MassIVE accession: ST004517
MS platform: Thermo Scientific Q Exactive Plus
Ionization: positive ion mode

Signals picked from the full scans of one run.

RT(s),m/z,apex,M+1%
671,593.613,5.5e5,-
671,493.287,5.5e5,81
671,621.377,5.4e5,-
671,593.365,5.1e5,-
671,631.392,4.9e5,-
671,624.782,4.8e5,-
671,527.503,4.6e5,-
671,614.383,4.5e5,-
672,542.179,1.2e6,-
672,638.203,1.1e6,-
672,511.282,8.3e5,54
672,623.389,7.9e5,-
672,542.012,7.7e5,150
672,262.238,7.3e5,-
672,583.608,6.6e5,-
672,623.589,6.2e5,-
672,534.674,5.6e5,147
672,583.356,5.6e5,69
672,623.188,5.5e5,-
672,571.015,4.6e5,-
672,608.876,4.5e5,-
673,506.278,2.8e6,28
673,613.133,1.4e6,-
673,612.882,1.2e6,90
673,647.008,1.2e6,-
673,453.230,1.1e6,-
673,647.209,8.8e5,-
673,632.194,6.2e5,-
673,646.807,5.7e5,-
673,600.365,4.9e5,-
673,604.620,4.8e5,-
673,632.395,4.8e5,-
673,633.385,4.7e5,-
673,608.625,4.7e5,-
673,631.993,4.5e5,-
673,572.339,2.9e6,90
673,624.140,1.5e6,-
673,623.889,1.5e6,66
673,513.638,1.5e6,67
673,549.517,1.3e6,55
673,566.664,1.1e6,75
673,560.988,8.6e5,96
673,549.349,7.7e5,145
673,656.014,7.4e5,-
673,594.614,6.8e5,-
673,555.647,6.1e5,-
673,594.363,5.9e5,88
673,507.962,5.7e5,66
673,640.999,5.6e5,-
673,546.679,5.5e5,-
673,619.883,5.3e5,-
673,502.287,4.9e5,83
673,655.612,4.7e5,-
673,538.165,4.5e5,-
673,640.799,4.4e5,-
674,469.352,3.7e6,30
674,442.337,2.1e6,24
674,556.855,1.5e6,-
674,557.022,1.2e6,-
674,564.025,7.7e5,166
674,425.311,7.2e5,23
674,664.618,6.9e5,-
674,605.371,5.8e5,60
674,542.664,5.4e5,-
674,605.621,5.2e5,-
674,664.819,5.1e5,-
674,585.690,5.0e5,-
674,554.018,4.5e5,-
675,587.015,2.6e6,78
675,564.192,1.4e6,-
675,528.313,1.3e6,74
675,401.231,1.2e6,49
675,635.146,1.1e6,46
675,581.339,9.4e5,78
675,634.895,9.3e5,86
675,569.988,7.6e5,77
675,533.293,7.6e5,55
675,575.663,7.0e5,95
675,522.638,6.4e5,-
675,516.962,6.2e5,72
675,471.241,5.9e5,27
675,557.509,5.1e5,-
676,571.530,1.2e6,53
676,578.868,1.0e6,-
676,646.152,1.0e6,-
676,645.902,8.7e5,95
676,571.363,7.0e5,165
676,616.628,5.1e5,-
676,559.185,4.5e5,-
676,576.197,4.5e5,-
677,601.690,2.3e6,95
677,542.988,1.4e6,73
677,586.373,1.2e6,-
677,579.035,1.2e6,-
677,586.205,1.1e6,-
677,596.015,8.3e5,101
677,590.338,7.7e5,88
677,656.908,7.4e5,83
677,578.700,6.9e5,-
677,531.637,6.5e5,69
677,584.664,6.4e5,103
677,627.382,5.9e5,60
677,537.313,5.7e5,-
677,627.634,5.5e5,-
677,577.335,5.0e5,-
677,573.860,4.9e5,-
677,564.844,4.4e5,-
677,616.365,2.5e6,92
677,593.543,1.2e6,-
677,555.308,9.7e5,47
677,610.690,9.2e5,85
677,605.014,8.5e5,89
677,529.334,8.4e5,-
677,538.139,8.1e5,-
677,599.673,7.7e5,-
677,593.376,6.7e5,158
677,639.338,6.3e5,-
677,518.297,5.5e5,70
677,583.368,4.4e5,-
678,355.263,3.2e6,28
678,426.321,1.9e6,25
678,608.386,1.4e6,-
678,557.664,1.2e6,-
678,608.218,1.2e6,-
678,600.881,1.1e6,-
678,551.988,8.1e5,77
678,600.714,7.9e5,129
678,547.145,7.2e5,81
678,546.313,6.5e5,79
678,591.674,6.3e5,100
678,538.340,6.2e5,-
678,558.332,6.0e5,-
678,532.972,5.4e5,-
678,586.857,5.2e5,-
678,605.548,5.2e5,-
678,594.027,4.9e5,-
679,631.040,2.5e6,103
679,555.750,1.2e6,-
679,348.274,1.1e6,-
679,622.894,1.1e6,-
679,625.365,1.1e6,74
679,546.744,8.9e5,-
679,619.689,7.5e5,89
679,614.014,7.0e5,111
679,560.988,6.7e5,-
679,577.821,4.5e5,-
680,645.716,1.9e6,114
680,564.555,8.9e5,-
680,640.041,6.6e5,88
680,623.307,6.6e5,43
680,555.549,6.5e5,-
680,634.365,6.3e5,98
680,630.400,5.7e5,-
680,628.689,4.9e5,106
680,547.982,4.7e5,-
681,573.361,1.2e6,45
681,403.102,7.4e5,-
681,573.561,7.1e5,-
681,649.041,6.1e5,90
681,252.102,5.6e5,-
681,621.361,5.5e5,-
681,581.339,5.4e5,-
681,660.391,1.7e6,103
681,582.165,8.8e5,-
681,368.264,8.0e5,-
681,599.334,7.1e5,63
681,567.933,5.9e5,-
681,562.324,5.9e5,90
681,654.716,5.7e5,93
682,675.067,1.7e6,99
682,246.161,1.1e6,-
682,590.971,1.0e6,-
682,599.776,8.0e5,-
682,576.999,6.5e5,-
682,669.391,6.0e5,105
682,580.656,5.9e5,-
682,663.717,5.8e5,90
682,636.035,5.6e5,-
682,591.171,5.6e5,-
682,658.041,4.5e5,-
683,689.742,1.4e6,102
683,609.328,8.6e5,36
683,684.402,4.4e5,-
684,704.418,1.2e6,110
684,617.388,8.2e5,-
684,665.388,5.1e5,77
684,488.796,5.1e5,-
684,693.066,4.4e5,76
685,544.079,1.4e6,-
685,543.828,1.3e6,74
685,304.160,1.2e6,30
685,719.093,1.1e6,88
685,643.359,8.6e5,51
685,389.269,6.7e5,-
685,621.025,6.5e5,-
685,679.727,6.4e5,102
685,606.349,6.3e5,109
685,499.803,5.6e5,70
685,626.192,5.5e5,-
685,626.392,5.0e5,-
